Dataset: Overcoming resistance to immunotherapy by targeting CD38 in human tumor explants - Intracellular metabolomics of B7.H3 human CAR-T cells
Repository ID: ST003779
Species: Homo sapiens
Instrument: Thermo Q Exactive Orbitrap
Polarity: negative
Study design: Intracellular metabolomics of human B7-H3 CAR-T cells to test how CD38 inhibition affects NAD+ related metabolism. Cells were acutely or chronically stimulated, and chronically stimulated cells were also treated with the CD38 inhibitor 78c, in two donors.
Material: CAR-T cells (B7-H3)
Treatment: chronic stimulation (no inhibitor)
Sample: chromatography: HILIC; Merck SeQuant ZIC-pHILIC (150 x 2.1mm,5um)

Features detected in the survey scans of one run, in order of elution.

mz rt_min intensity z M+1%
198.078 2.01 3.8e5 - -
173.083 2.01 3.8e5 - -
200.094 2.01 3.6e5 - -
225.089 2.01 3.1e5 - -
90.010 2.01 2.5e5 - -
221.081 2.01 2.3e5 - -
191.093 2.01 1.9e5 - -
177.092 2.03 3.3e5 - -
403.020 2.03 3.0e5 - -
287.030 2.03 2.1e5 - -
667.191 2.03 2.0e5 - -
355.073 2.03 1.7e5 - -
102.056 2.03 1.7e5 - -
249.088 2.05 7.2e5 - -
175.087 2.05 2.7e5 - -
341.281 2.09 6.5e5 - -
307.112 2.09 2.9e5 - -
209.056 2.09 2.4e5 - -
95.980 2.11 9.8e5 - -
219.077 2.11 9.6e5 1 11
317.041 2.11 5.8e5 1 20
225.007 2.11 5.3e5 - -
141.092 2.11 3.0e5 - -
265.082 2.11 3.0e5 - -
185.118 2.11 2.0e5 - -
213.022 2.13 9.3e5 - -
189.067 2.13 6.0e5 - -
290.078 2.13 1.9e5 - -
187.007 2.15 5.3e5 - -
285.062 2.15 2.2e5 - -
289.046 2.15 2.2e5 - -
180.030 2.15 2.1e5 - -
234.088 2.15 1.9e5 - -
347.136 2.15 1.7e5 - -
301.121 2.17 1.4e6 1 15
171.102 2.17 8.2e5 1 10
301.130 2.17 7.6e5 1 14
403.126 2.17 5.4e5 1 17
221.154 2.17 5.0e5 - -
197.056 2.17 4.8e5 - -
207.077 2.17 3.6e5 - -
127.076 2.17 3.3e5 - -
228.160 2.17 2.8e5 - -
170.028 2.17 2.5e5 - -
111.045 2.17 2.5e5 - -
419.121 2.17 2.3e5 - -
247.120 2.17 2.2e5 - -
209.009 2.17 2.1e5 - -
292.093 2.17 1.9e5 - -
245.104 2.19 8.7e5 1 18
421.092 2.19 8.0e5 - -
255.088 2.19 7.4e5 - -
246.088 2.19 5.5e5 - -
204.077 2.19 4.9e5 - -
267.062 2.19 4.7e5 - -
261.099 2.19 4.4e5 - -
241.084 2.19 4.3e5 - -
258.119 2.19 4.2e5 - -
215.093 2.19 3.7e5 - -
164.059 2.19 3.4e5 - -
331.141 2.19 3.1e5 - -
285.125 2.19 3.1e5 - -
183.102 2.19 2.2e5 - -
276.099 2.19 2.1e5 - -
187.097 2.19 2.1e5 - -
179.082 2.19 2.1e5 - -
301.094 2.19 2.1e5 - -
217.061 2.19 2.1e5 - -
159.102 2.19 2.0e5 - -
132.033 2.19 2.0e5 - -
145.087 2.19 1.8e5 - -
247.072 2.19 1.8e5 - -
259.083 2.19 1.8e5 - -
317.125 2.19 1.8e5 - -
79.957 2.19 1.7e5 - -
231.077 2.19 1.7e5 - -
232.072 2.19 1.7e5 - -
477.118 2.20 1.3e6 1 17
267.098 2.20 1.0e6 1 13
185.027 2.20 8.9e5 1 14
145.052 2.20 8.7e5 - -
321.072 2.20 6.9e5 1 16
237.088 2.20 6.7e5 - -
121.052 2.20 6.3e5 - -
175.024 2.20 6.3e5 - -
157.087 2.20 5.2e5 - -
163.062 2.20 5.1e5 - -
154.022 2.20 5.0e5 - -
159.067 2.20 4.8e5 - -
258.088 2.20 4.6e5 - -
274.083 2.20 4.5e5 - -
322.056 2.20 4.5e5 - -
493.112 2.20 4.5e5 - -
232.924 2.20 4.5e5 - -
561.147 2.20 4.1e5 1 33
277.082 2.20 4.1e5 - -
320.088 2.20 3.4e5 - -
235.035 2.20 3.3e5 - -
318.073 2.20 3.2e5 - -
202.073 2.20 3.1e5 - -
262.083 2.20 2.9e5 - -
248.103 2.20 2.9e5 - -
263.067 2.20 2.9e5 - -
221.125 2.20 2.8e5 - -
176.083 2.20 2.6e5 - -
186.078 2.20 2.5e5 - -
218.093 2.20 2.5e5 - -
137.072 2.20 2.5e5 - -
178.062 2.20 2.4e5 - -
172.063 2.20 2.2e5 - -
505.120 2.20 2.2e5 - -
163.076 2.20 2.1e5 - -
159.031 2.20 2.1e5 - -
241.144 2.20 2.1e5 - -
96.960 2.20 1.9e5 - -
105.960 2.20 1.8e5 - -
221.056 2.20 1.8e5 - -
339.083 2.22 4.7e5 - -
118.041 2.22 3.8e5 - -
214.073 2.22 2.2e5 - -
257.056 2.22 2.0e5 - -
326.987 2.22 1.7e5 - -
261.134 2.22 1.7e5 - -
107.061 2.24 1.5e6 - -
132.056 2.24 9.2e5 - -
175.062 2.24 3.9e5 - -
162.067 2.24 2.8e5 - -
391.081 2.26 1.2e6 1 15
122.024 2.26 2.3e5 - -
151.046 2.26 1.8e5 - -
259.033 2.28 7.1e5 1 13
419.002 2.28 2.7e5 - -
497.092 2.28 2.6e5 - -
137.063 2.28 2.0e5 - -
207.012 2.30 5.2e5 - -
275.067 2.30 2.0e5 - -
150.039 2.32 2.0e5 - -
136.027 2.32 1.8e5 - -
199.024 2.34 6.1e5 - -
182.046 2.34 5.0e5 - -
135.060 2.34 4.0e5 - -
137.035 2.36 1.1e6 1 8
132.056 2.36 5.9e5 - -
163.062 2.36 4.7e5 - -
136.053 2.36 4.5e5 - -
121.052 2.36 4.3e5 - -
129.055 2.36 4.1e5 - -
148.051 2.36 4.0e5 - -
232.924 2.36 3.9e5 - -
171.067 2.36 3.9e5 - -
229.022 2.36 3.7e5 - -
150.067 2.36 2.4e5 - -
135.049 2.36 2.1e5 - -
140.035 2.36 1.7e5 - -
145.014 2.38 4.5e5 - -
115.003 2.38 2.9e5 - -
336.976 2.38 2.5e5 - -
411.017 2.38 2.5e5 - -
507.100 2.40 7.7e5 1 23
152.035 2.40 5.0e5 - -
186.040 2.40 1.8e5 - -
167.046 2.44 7.9e5 - -
347.017 2.44 2.7e5 - -
183.041 2.44 2.2e5 - -
238.054 2.46 8.1e5 - -
172.991 2.49 5.4e5 - -
232.924 2.49 5.1e5 - -
164.891 2.49 2.1e5 - -
160.897 2.51 7.2e5 - -
162.894 2.51 6.6e5 - -
120.901 2.51 6.2e5 - -
136.053 2.51 4.0e5 - -
265.082 2.51 3.3e5 - -
108.045 2.51 1.7e5 - -
143.035 2.55 3.1e5 - -
113.024 2.55 2.6e5 - -
137.024 2.55 1.8e5 - -
242.961 2.55 1.8e5 - -
425.065 2.55 1.8e5 - -
74.991 2.57 2.0e5 - -
293.077 2.59 2.2e5 - -
225.040 2.61 2.8e5 - -
92.021 2.61 1.7e5 - -
169.014 2.65 2.4e5 - -
125.035 2.67 1.4e6 - -
179.046 2.67 1.4e6 - -
83.025 2.67 1.4e6 - -
232.924 2.67 1.4e6 - -
119.025 2.67 1.4e6 - -
162.067 2.67 1.4e6 - -
161.047 2.67 1.4e6 - -
108.020 2.67 1.3e6 - -
164.046 2.67 1.3e6 - -
187.062 2.67 1.2e6 - -
107.025 2.67 1.2e6 - -
186.078 2.67 1.2e6 - -
160.051 2.67 1.2e6 - -
172.063 2.67 1.1e6 - -
111.020 2.67 1.1e6 - -
166.062 2.67 1.1e6 - -
216.089 2.67 1.1e6 - -
173.047 2.67 1.1e6 - -
110.036 2.67 1.0e6 - -
138.067 2.67 1.0e6 - -
91.030 2.67 1.0e6 - -
135.067 2.67 1.0e6 - -
105.046 2.67 1.0e6 - -
146.036 2.67 9.8e5 - -
178.062 2.67 9.7e5 - -
191.057 2.67 9.4e5 - -
139.051 2.67 9.3e5 - -
133.041 2.67 9.2e5 - -
214.073 2.67 9.2e5 - -
95.025 2.67 9.0e5 - -
198.078 2.67 8.9e5 - -
150.031 2.67 8.8e5 - -
123.020 2.67 8.8e5 - -
176.046 2.67 8.3e5 - -
173.083 2.67 8.2e5 - -
201.078 2.67 8.1e5 - -
82.041 2.67 7.8e5 - -
184.062 2.67 7.7e5 - -
120.020 2.67 7.5e5 - -
158.047 2.67 7.0e5 - -
113.035 2.67 6.8e5 - -
200.094 2.67 6.7e5 - -
203.057 2.67 6.7e5 - -
159.031 2.67 6.5e5 - -
135.020 2.67 6.3e5 - -
97.041 2.67 6.3e5 - -
225.089 2.67 6.3e5 - -
174.067 2.67 6.2e5 - -
92.025 2.67 6.1e5 - -
135.031 2.67 5.9e5 - -
177.041 2.67 5.9e5 - -
165.041 2.67 5.9e5 - -
217.073 2.67 5.8e5 - -
162.031 2.67 5.7e5 - -
164.083 2.67 5.6e5 - -
153.030 2.67 5.6e5 - -
148.062 2.67 5.5e5 - -
210.078 2.67 5.5e5 - -
200.057 2.67 5.4e5 - -
190.062 2.67 5.4e5 - -
241.084 2.67 5.2e5 - -
185.083 2.67 4.9e5 - -
158.036 2.67 4.8e5 - -
117.020 2.67 4.6e5 - -
111.056 2.67 4.4e5 - -
185.046 2.67 4.3e5 - -
192.078 2.67 4.3e5 - -
196.062 2.67 4.2e5 - -
199.062 2.67 4.2e5 - -
176.083 2.67 4.2e5 - -
167.057 2.67 4.1e5 - -
136.015 2.67 4.0e5 - -
194.057 2.67 4.0e5 - -
226.073 2.67 4.0e5 - -
223.073 2.67 3.9e5 - -
110.025 2.67 3.9e5 - -
199.073 2.67 3.7e5 - -
114.019 2.67 3.6e5 - -
112.040 2.67 3.6e5 - -
155.046 2.67 3.6e5 - -
96.009 2.67 3.6e5 - -
93.009 2.67 3.5e5 - -
139.015 2.67 3.4e5 - -
172.051 2.67 3.3e5 - -
112.015 2.67 3.3e5 - -
155.036 2.67 3.2e5 - -
215.057 2.67 3.2e5 - -
188.093 2.67 3.1e5 - -
119.036 2.67 3.0e5 - -
206.057 2.67 2.9e5 - -
242.068 2.67 2.9e5 - -
208.072 2.67 2.8e5 - -
253.084 2.67 2.8e5 - -
90.010 2.67 2.8e5 - -
126.019 2.67 2.7e5 - -
268.094 2.67 2.7e5 - -
141.067 2.67 2.7e5 - -
144.020 2.67 2.7e5 - -
188.046 2.67 2.7e5 - -
231.088 2.67 2.6e5 - -
260.077 2.67 2.6e5 - -
93.019 2.67 2.6e5 - -
124.040 2.67 2.6e5 - -
197.009 2.67 2.5e5 - -
169.062 2.67 2.4e5 - -
112.004 2.67 2.4e5 - -
151.015 2.67 2.4e5 - -
201.041 2.67 2.3e5 - -
117.046 2.67 2.3e5 - -
115.051 2.67 2.3e5 - -
192.053 2.67 2.2e5 - -
204.041 2.67 2.2e5 - -
94.030 2.67 2.1e5 - -
266.114 2.67 2.1e5 - -
239.067 2.67 2.0e5 - -
264.099 2.67 1.9e5 - -
283.094 2.67 1.8e5 - -
160.015 2.67 1.7e5 - -
239.019 2.69 5.4e5 1 11
204.051 2.71 9.0e5 - -
83.014 2.71 4.2e5 - -
371.059 2.71 2.6e5 - -
301.056 2.75 1.7e5 - -
259.072 2.77 3.9e5 - -
131.036 2.79 1.4e6 - -
148.051 2.79 1.3e6 - -
122.036 2.79 1.2e6 - -
163.062 2.79 1.1e6 - -
121.052 2.79 1.1e6 - -
232.924 2.79 1.1e6 - -
134.036 2.79 1.0e6 - -
133.052 2.79 9.7e5 - -
118.041 2.79 8.5e5 - -
171.067 2.79 8.3e5 - -
136.051 2.79 7.8e5 - -
175.062 2.79 7.7e5 - -
157.052 2.79 7.3e5 - -
154.998 2.79 7.2e5 - -
130.041 2.79 7.0e5 - -
119.025 2.79 6.5e5 - -
120.056 2.79 6.2e5 - -
147.067 2.79 6.0e5 - -
150.067 2.79 5.9e5 - -
159.067 2.79 5.6e5 - -
162.067 2.79 5.5e5 - -
189.078 2.79 5.1e5 - -
160.051 2.79 4.8e5 - -
179.057 2.79 4.8e5 - -
187.062 2.79 4.7e5 - -
150.031 2.79 4.5e5 - -
177.078 2.79 4.5e5 - -
202.073 2.79 4.5e5 - -
149.047 2.79 4.4e5 - -
186.078 2.79 4.4e5 - -
172.063 2.79 4.3e5 - -
164.046 2.79 4.3e5 - -
161.047 2.79 4.2e5 - -
173.046 2.79 4.1e5 - -
216.089 2.79 3.9e5 - -
146.036 2.79 3.9e5 - -
105.046 2.79 3.8e5 - -
191.057 2.79 3.6e5 - -
205.073 2.79 3.6e5 - -
214.073 2.79 3.5e5 - -
178.062 2.79 3.5e5 - -
198.078 2.79 3.3e5 - -
120.020 2.79 3.2e5 - -
190.073 2.79 3.2e5 - -
173.083 2.79 3.1e5 - -
203.057 2.79 3.0e5 - -
108.020 2.79 3.0e5 - -
192.066 2.79 3.0e5 - -
201.078 2.79 2.8e5 - -
159.031 2.79 2.8e5 - -
193.073 2.79 2.7e5 - -
138.031 2.79 2.7e5 - -
144.056 2.79 2.6e5 - -
135.020 2.79 2.6e5 - -
158.047 2.79 2.5e5 - -
135.031 2.79 2.3e5 - -
191.093 2.79 2.3e5 - -
158.036 2.79 2.3e5 - -
269.077 2.79 2.2e5 - -
219.088 2.79 2.2e5 - -
225.089 2.79 2.2e5 - -
255.099 2.79 2.2e5 - -
210.078 2.79 2.2e5 - -
243.099 2.79 2.2e5 - -
213.089 2.79 2.0e5 - -
204.089 2.79 2.0e5 - -
108.056 2.79 2.0e5 - -
212.094 2.79 1.8e5 - -
242.104 2.79 1.7e5 - -
323.088 2.81 3.0e5 1 18
84.009 2.82 1.1e6 - -
217.035 2.82 4.9e5 - -
295.093 2.82 2.5e5 - -
223.036 2.84 3.2e5 - -
233.056 2.84 2.1e5 - -
105.019 2.86 7.0e5 - -
101.061 2.88 1.3e6 1 8
128.035 2.90 9.9e5 - -
132.056 2.90 6.4e5 - -
155.046 2.90 3.1e5 - -
136.040 2.90 2.4e5 - -
87.009 2.96 7.5e5 - -
116.035 2.96 7.5e5 - -
191.046 2.96 4.8e5 1 10
194.045 2.96 1.7e5 - -
72.009 2.96 1.7e5 - -
153.067 2.98 8.1e5 1 8
297.025 2.98 2.3e5 - -
247.045 2.98 2.2e5 - -
364.078 3.00 3.4e5 - -
238.035 3.00 3.0e5 - -
241.035 3.00 1.9e5 - -
